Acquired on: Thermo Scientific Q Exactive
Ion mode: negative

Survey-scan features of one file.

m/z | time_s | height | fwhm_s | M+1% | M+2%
253.032 | 431 | 2.9e5 | 14 | - | -
203.056 | 431 | 2.0e5 | 19 | - | -
169.834 | 431 | 8.1e5 | 24 | - | -
281.249 | 431 | 4.1e5 | 48 | - | -
218.034 | 431 | 3.7e5 | 13 | - | -
171.103 | 431 | 2.9e5 | 143 | - | -
228.009 | 431 | 2.5e5 | 15 | - | -
189.861 | 431 | 2.3e5 | 12 | - | -
285.171 | 431 | 2.2e5 | 16 | - | -
211.947 | 431 | 1.9e5 | 12 | - | -
98.967 | 431 | 1.6e6 | 26 | - | -
90.019 | 431 | 2.5e5 | 26 | - | -
229.108 | 431 | 2.0e5 | 19 | - | -
192.959 | 432 | 5.9e5 | 46 | - | -
137.024 | 432 | 2.2e5 | 66 | - | -
114.936 | 432 | 1.3e6 | 51 | - | -
195.030 | 432 | 1.2e6 | 13 | 13 | -
167.837 | 432 | 7.1e5 | 21 | - | -
171.832 | 432 | 4.1e5 | 23 | - | -
246.056 | 432 | 6.0e5 | 22 | - | -
151.040 | 432 | 2.2e5 | 31 | - | -
306.058 | 433 | 1.5e6 | 11 | 12 | -
183.061 | 433 | 5.6e5 | 26 | - | -
132.012 | 433 | 5.8e5 | 15 | - | -
100.023 | 435 | 1.1e6 | 14 | - | -
144.012 | 435 | 9.7e5 | 13 | - | -
243.160 | 435 | 1.5e6 | 13 | 15 | -
284.268 | 435 | 5.6e5 | 46 | - | -
118.041 | 435 | 3.7e5 | 31 | - | -
154.062 | 435 | 1.9e5 | 26 | - | -
90.028 | 435 | 2.2e5 | 24 | - | -
179.038 | 436 | 7.5e5 | 13 | - | -
259.155 | 436 | 4.5e5 | 19 | 18 | -
141.070 | 437 | 2.7e5 | 14 | - | -
92.035 | 437 | 3.5e5 | 26 | - | -
326.111 | 438 | 1.3e6 | 17 | 15 | -
140.963 | 438 | 2.7e5 | 14 | - | -
254.016 | 438 | 1.2e6 | 100 | 8 | -
329.085 | 438 | 1.1e6 | 15 | - | -
632.302 | 438 | 3.5e5 | 10 | - | -
174.017 | 438 | 3.0e5 | 17 | - | -
245.067 | 438 | 1.9e5 | 23 | - | -
417.322 | 439 | 3.0e5 | 170 | - | -
136.052 | 439 | 3.0e5 | 28 | - | -
99.009 | 439 | 8.0e5 | 22 | - | -
116.935 | 439 | 6.1e5 | 93 | - | -
104.043 | 439 | 3.6e5 | 12 | - | -
134.047 | 439 | 6.6e5 | 20 | - | -
189.124 | 440 | 2.4e5 | 7 | - | -
236.005 | 441 | 2.8e5 | 73 | - | -
106.041 | 441 | 2.2e5 | 2 | - | -
389.291 | 441 | 6.6e5 | 171 | 24 | -
188.960 | 442 | 1.9e5 | 3 | - | -
141.071 | 443 | 3.0e5 | 7 | - | -
127.001 | 444 | 3.6e5 | 42 | - | -
166.051 | 445 | 2.7e5 | 26 | - | -
193.014 | 446 | 2.4e5 | 13 | - | -
179.038 | 447 | 8.2e5 | 15 | - | -
157.037 | 448 | 1.6e6 | 16 | - | -
229.145 | 449 | 2.7e5 | 24 | - | -
106.041 | 449 | 2.6e5 | 2 | - | -
111.020 | 449 | 2.5e5 | 54 | - | -
218.207 | 450 | 1.9e5 | 5 | - | -
122.033 | 452 | 2.4e5 | 251 | - | -
155.010 | 452 | 2.0e5 | 20 | - | -
179.038 | 453 | 8.4e5 | 5 | - | -
322.077 | 453 | 5.4e5 | 14 | 10 | -
146.082 | 453 | 3.2e5 | 10 | - | -
217.999 | 453 | 2.6e5 | 7 | - | -
203.093 | 453 | 1.9e5 | 15 | - | -
303.081 | 454 | 2.2e5 | 11 | - | -
437.214 | 454 | 4.3e5 | 6 | 19 | -
220.107 | 454 | 2.8e5 | 9 | 11 | -
300.107 | 454 | 1.9e5 | 8 | - | -
276.062 | 454 | 2.0e5 | 10 | - | -
141.070 | 455 | 3.2e5 | 9 | - | -
140.965 | 456 | 3.0e5 | 3 | - | -
199.038 | 457 | 2.3e5 | 9 | - | -
179.038 | 458 | 7.8e5 | 2 | - | -
209.949 | 458 | 3.2e5 | 2 | - | -
140.963 | 459 | 3.3e5 | 4 | - | -
181.014 | 459 | 2.6e5 | 20 | - | -
201.026 | 460 | 5.6e5 | 42 | - | -
214.022 | 460 | 1.9e5 | 10 | - | -
151.026 | 461 | 7.4e5 | 10 | 6 | -
234.976 | 461 | 4.1e5 | 42 | - | -
160.062 | 462 | 7.0e5 | 10 | - | -
140.964 | 462 | 3.2e5 | 3 | - | -
152.996 | 462 | 2.0e5 | 9 | - | -
140.962 | 463 | 2.9e5 | 2 | - | -
215.129 | 463 | 6.7e5 | 12 | - | -
141.071 | 463 | 3.2e5 | 5 | - | -
74.025 | 464 | 1.9e5 | 14 | - | -
223.020 | 464 | 3.8e5 | 39 | - | -
349.081 | 465 | 3.7e5 | 8 | 17 | -
130.051 | 465 | 5.5e5 | 12 | 7 | -
140.964 | 465 | 3.2e5 | 4 | - | -
116.035 | 465 | 1.1e6 | 12 | - | -
218.007 | 466 | 3.0e5 | 43 | - | -
197.808 | 467 | 2.4e5 | 2 | - | -
